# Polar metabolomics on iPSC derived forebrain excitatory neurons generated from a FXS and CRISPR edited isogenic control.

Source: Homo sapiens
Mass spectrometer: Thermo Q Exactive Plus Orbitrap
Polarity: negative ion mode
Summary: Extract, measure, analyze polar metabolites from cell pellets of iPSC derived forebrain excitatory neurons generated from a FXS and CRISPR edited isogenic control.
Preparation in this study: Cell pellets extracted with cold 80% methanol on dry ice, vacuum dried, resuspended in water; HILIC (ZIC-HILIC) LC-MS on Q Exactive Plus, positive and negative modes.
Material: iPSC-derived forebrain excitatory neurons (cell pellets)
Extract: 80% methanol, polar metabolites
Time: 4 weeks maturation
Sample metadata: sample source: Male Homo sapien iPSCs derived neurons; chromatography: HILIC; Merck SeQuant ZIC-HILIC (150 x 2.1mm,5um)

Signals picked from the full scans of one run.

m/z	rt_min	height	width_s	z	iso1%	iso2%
440.133	10.59	4.0e4	13	1	21	-
532.843	10.61	5.6e4	28	-	-	-
352.089	10.61	4.7e4	9	1	10	-
434.852	10.61	4.1e4	37	1	32	-
454.839	10.61	3.9e4	47	-	-	-
78.955	10.61	3.5e4	7	-	-	-
271.057	10.61	2.0e5	10	-	-	-
387.045	10.61	3.5e4	9	-	-	-
356.862	10.63	5.2e4	25	-	-	-
94.971	10.63	4.3e4	15	-	-	-
330.871	10.63	3.8e4	27	-	-	-
409.146	10.63	3.8e4	15	-	-	-
216.916	10.63	3.4e4	6	-	-	-
103.002	10.63	3.4e4	20	-	-	-
172.070	10.66	3.8e4	18	-	-	-
264.101	10.66	3.4e4	26	-	-	-
434.865	10.68	1.0e5	57	-	-	-
117.019	10.68	8.1e4	10	-	-	-
104.024	10.68	4.3e4	9	-	-	-
94.040	10.68	4.2e4	9	-	-	-
97.003	10.68	3.3e4	7	-	-	-
236.903	10.69	2.2e5	29	-	-	-
450.829	10.71	3.5e4	23	-	-	-
76.969	10.73	2.4e5	44	-	-	-
336.888	10.73	1.3e5	41	-	-	-
338.067	10.73	9.6e4	10	-	-	-
314.881	10.73	5.9e4	26	-	-	-
423.162	10.73	3.9e4	16	-	-	-
532.827	10.73	3.6e4	36	-	-	-
554.824	10.73	3.4e4	25	-	-	-
135.030	10.76	6.7e4	18	-	-	-
177.041	10.76	5.2e4	19	-	-	-
137.046	10.76	4.7e4	16	-	-	-
149.035	10.76	4.2e4	15	-	-	-
189.041	10.76	4.0e4	7	-	-	-
115.050	10.76	3.3e4	15	-	-	-
318.877	10.76	3.3e4	25	-	-	-
200.173	10.76	3.3e4	15	-	-	-
126.019	10.76	3.2e4	9	-	-	-
260.893	10.76	3.1e4	19	-	-	-
